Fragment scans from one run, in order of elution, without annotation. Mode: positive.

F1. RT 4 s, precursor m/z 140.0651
52.9998 10
56.9410 5
70.9577 2
82.0567 4
83.9498 4
96.0782 49
110.9571 7
111.9308 2
122.9385 2
140.0667 100

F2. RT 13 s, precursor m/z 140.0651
52.9994 12
70.0622 2
81.0546 13
96.0778 44
96.9410 4
97.9230 3
97.9431 4
97.9709 5
122.9452 2
140.0670 100

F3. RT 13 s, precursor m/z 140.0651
52.9985 26
67.0530 41
71.9487 9
81.0553 11
83.9316 18
94.0650 16
96.0772 100
98.0233 28
99.1026 8
140.0677 25

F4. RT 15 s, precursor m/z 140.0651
58.0629 14
71.9609 13
78.0335 27
81.0546 26
82.9554 9
94.0677 14
96.0771 100
97.0725 10
98.0820 17
112.1136 14

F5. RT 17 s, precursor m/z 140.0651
53.0004 67
56.9407 23
85.0735 27
96.0784 100
97.0767 12
97.9300 36
121.9502 9
122.9447 45
140.0654 49

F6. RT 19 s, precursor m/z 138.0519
53.0016 28
55.9316 11
81.0536 45
81.9351 15
82.0643 15
92.0484 24
94.0659 40
96.0780 100
96.9275 19
138.0543 50

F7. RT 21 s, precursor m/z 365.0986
140.0655 100
154.0824 13
177.0484 13
185.0364 19
217.9963 20
219.1052 17
238.0233 16
240.9992 15
347.0428 23
349.1239 17

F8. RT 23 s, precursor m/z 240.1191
53.0278 7
69.0235 15
71.0339 6
83.0381 7
96.0693 7
99.0336 8
110.0487 53
122.0519 9
124.0640 100
198.0695 9

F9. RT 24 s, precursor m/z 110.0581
53.0294 68
53.9878 77
55.0081 16
55.0438 45
65.0271 48
66.0231 62
67.0308 76
80.0371 100
94.0188 20
95.0213 24

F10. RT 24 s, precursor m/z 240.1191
71.0364 19
110.0477 25
124.0587 100
125.0271 16
154.9649 33
170.0398 14
204.9993 28
212.1089 26
222.1099 11
225.1419 16

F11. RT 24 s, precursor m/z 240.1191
53.0304 6
87.0295 7
109.0423 9
110.0461 35
113.0461 6
124.0621 100
125.0665 10
136.0585 9
208.1152 7
223.1246 6

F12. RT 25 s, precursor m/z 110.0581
53.0322 18
53.9902 41
55.0224 10
65.0313 29
66.0250 14
66.0347 13
67.0339 75
68.0398 14
80.0422 100
95.0295 7

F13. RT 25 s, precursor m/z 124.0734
53.0326 34
70.0572 25
80.0425 36
81.0499 100
82.0436 18
94.0580 28
95.0625 19
106.0587 24
108.0371 29
109.0451 89

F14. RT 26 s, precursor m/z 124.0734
51.0162 9
53.0320 19
55.0125 10
68.0424 16
77.0299 8
80.0423 100
81.0523 15
82.0553 11
94.0560 10
106.0581 16

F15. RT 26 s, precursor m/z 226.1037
69.0246 12
108.0755 12
110.0502 100
111.0521 35
162.0784 26
166.0735 17
180.8575 19
186.9914 21
196.9778 35
199.1351 12

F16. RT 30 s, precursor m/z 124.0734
53.0319 58
54.0280 49
56.0430 55
68.0081 33
70.0584 100
71.0042 30
80.0421 31
81.0481 57
96.0712 39
109.0427 68

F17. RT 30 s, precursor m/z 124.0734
53.0332 74
55.0106 16
55.0458 12
56.0435 15
68.0060 12
77.0312 20
80.0423 100
81.0504 14
94.0552 21
109.0443 36

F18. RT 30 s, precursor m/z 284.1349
82.0592 4
93.0353 2
120.0709 5
153.1033 1
182.9880 2
229.0854 1
239.0568 1
248.1067 2
254.1120 2
284.1307 100

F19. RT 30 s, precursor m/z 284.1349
69.0481 30
109.0690 100
110.0604 60
122.0797 33
146.0521 25
153.0915 45
176.0621 97
254.0853 34
254.1190 76
255.1201 41

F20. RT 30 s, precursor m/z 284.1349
82.0614 14
94.0577 12
95.0501 15
109.0678 100
110.0519 14
110.0686 26
118.0574 48
120.0735 43
123.0845 50
133.0454 14

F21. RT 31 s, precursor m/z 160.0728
65.0327 22
91.0466 35
115.0462 71
117.0464 38
118.0512 26
128.0403 25
130.0555 77
131.0582 23
132.0701 100
135.0555 28

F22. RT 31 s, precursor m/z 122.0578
51.0157 52
53.0310 65
65.0303 35
66.0383 19
77.0314 18
78.0305 18
80.0419 100
92.0393 25
94.0604 21
109.0436 36

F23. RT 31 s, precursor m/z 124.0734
70.0573 14
80.0411 34
81.0496 35
82.0443 33
82.0532 36
95.0608 17
96.0716 21
108.0360 18
109.0186 15
109.0432 100

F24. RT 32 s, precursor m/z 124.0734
53.0311 21
54.0258 17
55.0105 7
77.0288 11
78.0247 7
80.0409 100
81.0452 18
82.0446 13
109.0434 15
122.0515 7

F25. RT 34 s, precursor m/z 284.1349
120.0569 45
123.0701 97
127.0509 79
133.0655 67
166.0458 100
202.0581 43
209.0297 78
239.1176 40
244.0772 61
268.0851 42

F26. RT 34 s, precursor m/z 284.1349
82.0497 23
97.0575 23
109.0579 27
110.0530 100
120.0609 25
146.0382 36
176.0487 69
212.0946 33
224.0708 27
254.1048 69

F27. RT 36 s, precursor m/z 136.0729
53.0286 42
65.0278 23
77.0268 16
80.0385 22
92.0353 16
94.0531 100
95.0580 22
106.0525 17
122.0480 32
123.0541 32

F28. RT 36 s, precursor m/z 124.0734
53.0285 28
56.0393 42
65.0272 24
77.0285 23
80.0380 70
81.0462 52
94.0548 27
96.0672 34
108.0328 24
109.0397 100

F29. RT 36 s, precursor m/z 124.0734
51.0131 8
53.0295 35
54.0359 7
58.9839 8
68.0369 4
77.0269 10
78.0296 5
80.0379 100
81.0454 12
94.0525 15

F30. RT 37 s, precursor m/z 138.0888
81.9274 8
84.0705 16
84.9964 10
85.0248 29
96.0660 100
97.0675 9
110.0468 20
113.0952 26
123.0530 33
135.9677 8

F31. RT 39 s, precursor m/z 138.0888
57.0568 11
68.0372 8
69.0556 9
70.0516 22
81.0365 13
92.0364 10
96.0284 10
96.0643 24
123.0529 100
124.0561 11

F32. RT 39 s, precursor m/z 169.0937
56.0354 8
58.0536 16
69.0587 17
70.0514 100
72.0673 18
85.0122 14
85.0259 14
86.0812 12
109.0627 10
114.0777 13

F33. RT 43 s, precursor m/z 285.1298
110.0713 7
124.0849 4
152.0673 3
166.0576 2
213.1160 4
237.1007 2
257.1427 6
268.1123 2
271.1004 2
285.1310 100

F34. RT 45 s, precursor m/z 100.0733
54.9964 18
55.0330 10
56.0283 48
57.0474 8
59.0541 7
71.9055 5
72.9151 100
77.0172 8
82.0418 14
83.0220 5

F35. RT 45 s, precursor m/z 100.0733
51.0033 27
55.0343 55
55.9138 42
56.0289 44
58.0437 46
60.9659 37
72.0609 28
72.9156 100
73.0053 20
77.0171 58

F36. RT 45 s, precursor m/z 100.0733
49.9955 12
51.0037 48
54.9956 12
55.9145 100
56.0342 6
63.0023 15
67.0199 13
71.9075 13
72.9153 22
74.9974 9

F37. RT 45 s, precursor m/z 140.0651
52.9794 13
56.0269 11
58.0426 10
73.0150 10
84.0593 21
85.0156 58
86.0731 27
96.0547 100
113.0444 10
113.0814 49

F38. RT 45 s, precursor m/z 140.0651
52.9789 19
57.0226 22
57.0493 31
72.0588 20
84.0574 29
85.0173 64
86.0716 64
96.0548 100
98.0724 35
113.0816 27

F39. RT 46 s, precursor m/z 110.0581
51.0021 24
51.9966 18
52.9799 13
53.9773 21
55.9146 33
67.0212 27
68.0280 24
71.9035 12
75.9975 13
80.0266 100

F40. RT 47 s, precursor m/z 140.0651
51.0020 100
54.0122 57
55.9128 42
56.0270 46
57.0352 77
58.0065 97
58.0445 81
63.9945 69
68.0259 79
68.0340 65

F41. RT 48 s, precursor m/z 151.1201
52.9791 13
69.0334 27
93.0306 13
94.0351 21
95.0376 33
108.0533 17
109.0506 100
110.0605 48
135.0606 34
136.0695 19

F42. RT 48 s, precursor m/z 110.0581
52.9822 70
53.0167 37
55.9133 90
65.0187 36
66.9939 100
67.0206 46
75.9949 69
78.0117 46
94.0407 33
96.0303 35

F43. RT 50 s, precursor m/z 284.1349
109.0521 100
110.0628 36
114.0019 36
123.0662 63
147.0488 63
148.0496 45
153.0748 61
176.0427 82
254.0951 48
266.1027 41

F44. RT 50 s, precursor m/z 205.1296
97.0024 45
120.0563 47
121.0608 40
161.0146 39
164.0518 44
177.0829 75
188.0409 42
188.9555 47
190.0528 100
191.0954 44

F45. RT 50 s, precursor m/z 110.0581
55.0333 38
55.9158 26
67.0194 25
67.0326 61
68.0267 32
68.9435 29
77.0184 29
86.0718 23
94.0409 100
95.0442 30

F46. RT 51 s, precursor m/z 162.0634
73.0569 6
91.0364 9
108.0607 12
120.0397 100
134.0424 15
135.0493 32
136.0590 8
144.0385 50
145.0570 20
147.0586 18

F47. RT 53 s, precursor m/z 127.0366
51.0064 21
53.0231 100
54.0270 9
55.0022 33
68.9791 15
70.9965 12
77.0221 33
81.0155 16
103.0356 28
109.0086 39

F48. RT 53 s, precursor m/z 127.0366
51.0072 48
53.0226 60
55.0029 10
68.9779 18
70.9964 9
75.0068 11
77.0207 100
78.0303 9
102.0278 19
104.0321 9

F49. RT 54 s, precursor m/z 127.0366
50.0011 34
51.0083 83
53.0228 42
55.0023 60
68.9803 14
70.9945 25
77.0221 100
97.0105 8
102.0281 16
109.0083 22

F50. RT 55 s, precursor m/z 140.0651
54.0183 52
58.0475 74
66.0287 45
67.0386 91
69.0159 100
96.0511 83
113.0166 54
115.0367 94
123.0402 49
126.9916 48

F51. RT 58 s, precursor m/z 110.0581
52.0064 45
52.9900 22
53.0270 47
54.0212 21
66.0183 40
66.0270 22
67.0290 100
68.0360 14
80.0376 51
94.0134 46

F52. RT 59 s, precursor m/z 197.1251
55.0452 14
56.0482 3
57.0109 4
70.0556 100
71.0591 5
72.0703 16
98.0504 4
124.0989 5
154.0620 4

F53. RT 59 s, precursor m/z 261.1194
70.0534 100
84.0322 31
98.0463 38
107.0358 53
136.0609 67
154.0574 36
155.0676 52
167.0515 35
219.0953 33
246.0784 28

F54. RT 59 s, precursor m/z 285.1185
113.0091 16
149.0951 13
169.0628 100
207.0853 13
212.0812 17
232.0913 11
269.0843 28
269.1277 26
270.0770 14
270.1138 30

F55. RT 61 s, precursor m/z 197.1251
55.0311 12
55.0454 30
57.0099 10
70.0551 100
71.0578 30
72.0687 20
98.0452 13
112.0149 18
124.0987 11
153.0529 11

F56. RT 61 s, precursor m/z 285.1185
120.0669 14
130.0526 41
164.0619 14
169.0617 100
195.0856 8
241.0763 12
251.0983 19
269.0849 22
269.1152 47
270.1133 10

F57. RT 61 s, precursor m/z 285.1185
53.0280 19
69.0226 20
130.0544 32
154.0552 19
160.0632 15
169.0640 100
170.0634 14
182.0751 16
184.0820 14
207.0743 23

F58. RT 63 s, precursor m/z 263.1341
69.0256 27
72.0752 54
107.0418 100
136.0700 93
137.0723 39
190.1168 100
211.0734 31
219.0759 29
237.0916 40
249.0966 37

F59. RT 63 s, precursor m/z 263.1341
72.0743 54
77.0318 53
107.0461 100
120.0430 39
122.0512 41
130.0605 50
136.0721 57
145.0839 52
167.0549 72
206.0762 71

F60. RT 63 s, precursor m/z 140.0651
53.0333 6
80.9872 5
95.0437 6
95.0636 5
96.0737 24
113.1003 5
114.0384 8
115.0473 21
116.0510 7
140.0619 100

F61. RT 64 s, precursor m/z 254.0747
91.0470 46
98.0508 45
124.0902 91
132.0732 56
140.0557 59
212.0404 41
224.0599 29
239.0741 47
239.1119 100
240.1109 38

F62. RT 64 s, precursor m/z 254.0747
121.0548 22
122.0147 15
134.0876 18
182.0709 25
193.0714 14
195.1025 15
198.0697 17
198.1043 15
239.1072 100
239.1649 16

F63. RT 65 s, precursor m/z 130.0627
58.0590 16
73.0212 18
77.0319 100
78.0345 22
79.0412 13
102.0387 11
103.0472 71
104.0453 35
117.0485 17
128.0419 15

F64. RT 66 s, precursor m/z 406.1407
127.0308 1
244.0772 1
245.0885 2
246.0728 2
263.0939 1
265.0841 2
368.0441 2
371.1205 1
388.1427 2
406.1363 100

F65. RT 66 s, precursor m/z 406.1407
55.0066 40
81.0225 72
83.0268 30
148.0625 64
162.0803 31
172.0629 31
226.0664 30
244.0792 100
245.0876 35
347.1262 30

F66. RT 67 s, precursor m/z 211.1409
70.0607 18
71.0637 3
84.0777 2
86.0905 2
98.0521 1
120.0411 2
183.1446 3
184.1443 2
195.0878 5
211.1391 100

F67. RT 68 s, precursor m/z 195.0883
60.0516 3
84.0746 4
115.0480 3
136.0658 4
142.0585 3
155.0543 2
178.0753 6
180.0919 3
183.0664 4
195.0851 100

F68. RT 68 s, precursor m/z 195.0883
70.0604 7
72.0770 12
84.0767 7
115.0500 13
116.0490 6
124.0693 5
141.1052 5
167.0634 6
170.0880 6
195.0849 100

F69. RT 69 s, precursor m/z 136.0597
55.0194 32
65.0026 100
65.0286 15
67.0195 31
91.0430 12
92.0130 34
93.0152 22
94.0267 14
119.0229 37
120.0337 13

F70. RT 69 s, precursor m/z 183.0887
54.0237 7
55.0439 8
64.0072 8
68.0395 18
70.0542 100
71.0588 11
94.0522 7
109.0754 14
115.0423 17
142.0491 9

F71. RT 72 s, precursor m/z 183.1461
70.0579 39
71.0639 17
86.0864 21
95.0517 11
127.0769 31
130.0520 14
138.1181 100
139.1275 14
155.1449 52
166.1076 14

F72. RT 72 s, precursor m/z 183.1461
70.0570 100
82.0544 7
86.0863 9
110.0501 11
127.0436 5
127.0747 9
130.0572 5
138.1170 57
139.1214 7
143.0551 6

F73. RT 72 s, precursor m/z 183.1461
53.0300 9
55.9267 8
57.0513 8
70.0572 100
71.0415 15
77.0317 22
95.0636 24
103.0449 19
164.1116 8
169.0629 10

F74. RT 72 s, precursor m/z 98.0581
53.0315 22
54.0263 5
55.0089 6
57.0378 5
58.9891 7
68.0421 38
69.0477 9
70.0568 100
71.0623 7
74.0053 8

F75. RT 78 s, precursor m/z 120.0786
54.9896 5
65.0113 13
77.0124 38
80.0187 7
92.0182 5
93.0211 26
93.0379 38
94.0407 5
103.0221 100
104.0240 13

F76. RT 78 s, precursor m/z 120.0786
65.0098 68
66.0159 16
68.9687 11
77.0093 76
78.0111 11
79.0227 8
91.0230 30
92.0232 17
93.0377 17
103.0222 100

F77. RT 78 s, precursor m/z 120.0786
50.9968 100
65.0108 60
72.9770 7
76.9906 18
77.0081 92
78.0084 9
78.0214 21
79.0105 17
91.0239 32
103.0181 7

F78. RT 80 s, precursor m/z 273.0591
105.0643 2
123.0375 1
126.1018 2
192.0967 2
210.0804 3
248.1310 1
255.1440 2
273.0577 100

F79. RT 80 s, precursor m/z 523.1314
140.0627 9
242.0715 26
273.0577 100
274.0634 41
320.0793 18
388.9902 11
399.1741 9
466.1080 18
477.1531 12
523.1248 22

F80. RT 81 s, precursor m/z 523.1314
163.1143 13
228.0591 31
273.0577 100
274.0611 21
288.1336 11
299.0615 11
368.1230 11
386.1490 12
467.1604 11
475.1782 15

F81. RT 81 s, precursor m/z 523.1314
140.0649 34
197.0901 40
197.1646 26
245.1205 49
264.0699 48
273.0573 100
276.1330 34
301.0536 27
336.1387 31
350.1184 27

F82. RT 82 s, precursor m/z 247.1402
55.0272 52
71.0431 19
72.0527 100
85.0103 23
91.0234 39
103.0219 48
105.0357 17
113.0035 31
120.0484 56
121.0490 18

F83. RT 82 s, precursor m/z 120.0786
50.9972 95
52.0052 8
53.0132 11
63.9910 11
65.0104 37
67.0016 7
77.0095 100
78.0092 9
80.0190 20
91.0230 15

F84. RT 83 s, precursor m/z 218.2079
57.0678 100
58.0617 33
77.0369 31
79.0472 41
91.0508 50
103.0471 30
137.1027 34
146.0531 29
168.0666 25
174.0665 31

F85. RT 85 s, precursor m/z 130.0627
50.0119 4
51.0208 79
58.0628 16
75.0179 6
76.0274 4
77.0365 100
78.0397 10
79.0511 4
101.0347 3
103.0521 9

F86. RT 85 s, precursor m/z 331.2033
161.9053 4
166.0967 3
172.1316 3
211.1360 4
218.1077 4
247.0577 3
297.1157 3
305.0736 4
315.1606 2
331.2043 100

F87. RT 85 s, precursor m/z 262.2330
88.0730 49
105.0676 100
123.0504 18
132.0386 21
148.0727 21
148.1097 21
190.0838 19
198.0497 22
200.1960 44
262.2363 52

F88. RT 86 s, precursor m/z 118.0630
51.0206 18
63.0204 14
65.0357 100
66.0390 4
89.0370 19
90.0430 19
91.0521 73
92.0559 10
118.0605 8

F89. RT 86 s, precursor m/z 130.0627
51.0194 5
73.0265 7
77.0345 30
78.0446 4
79.0499 4
103.0510 52
104.0521 8
117.0505 4
128.0466 9
130.0609 100

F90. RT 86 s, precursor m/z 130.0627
50.0136 4
51.0194 41
52.0228 7
77.0359 100
90.0449 4
102.0440 6
103.0509 10

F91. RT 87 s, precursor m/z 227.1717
69.0671 11
82.0622 8
84.0771 8
86.0934 100
98.0926 8
110.0553 8
114.0878 12
154.1577 13
182.1501 7
201.1334 7

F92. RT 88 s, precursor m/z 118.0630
65.0379 6
77.0379 3
79.0506 12
91.0507 21
92.0462 6
93.0561 5
93.0666 4
102.9070 3
103.0537 13
118.0619 100

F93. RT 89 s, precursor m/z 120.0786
51.0005 10
77.0104 11
80.0194 7
92.0267 7
93.0365 18
94.0108 7
94.0391 6
103.0233 100
104.0243 6
118.0308 6

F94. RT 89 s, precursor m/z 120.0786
50.9966 100
51.9906 11
65.0097 34
74.9914 11
77.0092 88
78.0170 11
80.0172 7
91.0222 23
94.0374 6
103.0215 15

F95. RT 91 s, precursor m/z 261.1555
85.0355 48
86.0657 100
120.0464 87
121.0488 75
147.0587 50
164.0369 38
233.1297 83
233.1424 77
234.1233 39
235.0849 42

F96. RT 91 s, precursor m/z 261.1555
55.0275 65
60.9844 42
69.0428 50
85.0104 54
86.0657 39
91.0246 52
105.0370 64
120.0497 100
123.0658 40
130.0369 44

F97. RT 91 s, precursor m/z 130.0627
59.0482 31
60.0538 42
72.9997 100
89.0278 28
103.0226 77
104.0150 35
106.0329 56
113.0798 27
117.0240 79
118.0307 29

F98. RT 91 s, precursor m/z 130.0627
50.9980 48
53.0141 9
58.0386 25
59.0415 13
77.0107 100
78.0132 11
89.0078 35
90.0161 12
103.0205 13
117.0237 10

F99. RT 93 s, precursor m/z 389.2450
82.0679 18
91.0571 23
130.0697 17
165.1426 15
166.1221 16
169.0839 15
183.0766 19
255.0534 15
274.0942 21
389.2447 100

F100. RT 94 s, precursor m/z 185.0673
53.0363 42
79.0500 25
89.0333 30
91.0515 56
115.0493 95
117.0592 34
127.0516 23
131.0648 25
140.0494 100
142.0627 54

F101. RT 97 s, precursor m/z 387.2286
81.0324 6
205.1227 3
236.1601 4
270.1522 3
273.1299 3
315.1516 4
332.1840 2
346.1490 2
348.1582 4
387.2331 100

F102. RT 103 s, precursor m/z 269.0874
91.0523 11
167.0665 10
213.0591 6
223.0832 100
224.0874 19
226.0721 6
229.1231 7
251.0820 42
252.0810 9
269.0889 11

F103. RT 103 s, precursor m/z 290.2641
167.0748 10
189.0271 15
237.1534 16
240.0665 12
245.1809 8
247.2007 14
274.1044 14
276.0934 11
276.1224 9
290.2664 100

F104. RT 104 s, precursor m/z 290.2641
55.0147 45
81.0325 100
83.0352 42
88.0713 59
131.0506 42
164.1250 45
207.1609 59
218.1525 60
228.2398 64
274.1943 53

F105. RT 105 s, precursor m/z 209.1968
86.0923 8
112.1135 7
167.0555 8
167.0783 6
181.0733 100
182.0554 15
182.0794 12
183.1459 8
195.0524 8
209.1999 80

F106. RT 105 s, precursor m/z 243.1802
109.0629 30
119.0849 43
151.0738 31
160.0352 45
197.1206 28
198.1204 29
215.0670 31
217.1287 35
225.0666 31
243.1812 100

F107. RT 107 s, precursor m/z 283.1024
141.1216 9
200.1008 14
202.1062 9
238.0920 10
247.1622 9
248.1748 9
256.0947 9
265.1012 25
267.1084 9
283.1051 100

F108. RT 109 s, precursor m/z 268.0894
87.0468 66
91.0539 78
98.0558 57
105.0709 60
150.0627 79
181.0772 57
187.0973 86
210.0487 77
226.9853 71
252.1329 100

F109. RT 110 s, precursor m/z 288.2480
87.0424 100
88.0468 7
102.0876 16
158.0671 27
175.0549 8
197.0809 14
216.0657 15
228.2306 41
229.2312 15
229.2439 13

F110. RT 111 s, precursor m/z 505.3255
148.0391 12
166.0829 14
186.0499 16
221.0826 13
321.1767 14
343.1943 14
377.2003 13
448.2116 24
490.2522 17
505.3318 100

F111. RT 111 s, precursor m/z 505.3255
81.0339 95
84.0796 100
122.0067 72
147.0538 75
212.1385 90
239.0656 73
245.1065 67
273.1223 59
297.1162 58
371.0376 61

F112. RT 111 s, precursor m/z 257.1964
69.0714 12
84.0774 14
158.0618 15
174.1218 24
196.1035 14
226.0834 18
231.1809 13
233.0704 100
244.0948 15
257.1995 61

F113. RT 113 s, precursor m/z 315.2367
79.0523 2
151.1116 4
230.0995 2
257.1000 2
269.0465 3
272.1227 3
272.1674 3
288.0808 2
297.1068 2
315.2411 100

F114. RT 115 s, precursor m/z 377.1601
190.0844 26
252.1017 22
291.2076 53
320.1369 65
349.1271 100
361.1140 50
362.1871 74
363.1232 76

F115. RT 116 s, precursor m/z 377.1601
125.0938 70
150.0503 100
170.0726 58
186.0891 52
270.1417 46
297.1422 31
338.1143 37
349.1402 38
350.1304 40
360.1553 29

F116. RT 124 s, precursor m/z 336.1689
81.0661 2
105.0679 11
266.1104 1
290.1504 1
299.8731 1
319.2411 2
320.9916 1
322.1456 3
334.2439 1
336.1729 100

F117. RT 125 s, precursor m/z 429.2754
55.0520 9
58.0658 8
64.9765 9
67.0145 11
105.0695 8
144.0769 7
387.2352 50
388.2316 14
388.2567 6
429.2810 100

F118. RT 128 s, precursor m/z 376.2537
134.0862 7
162.0594 4
189.1046 5
257.0829 2
284.0759 2
293.1914 2
331.3072 3
337.1079 7
342.1333 3
376.2574 100

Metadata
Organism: Antarctic bacteria
Instrument: Agilent QTOF
Medium: M2
Treatment: sodium nitroprusside (SNP)
Study: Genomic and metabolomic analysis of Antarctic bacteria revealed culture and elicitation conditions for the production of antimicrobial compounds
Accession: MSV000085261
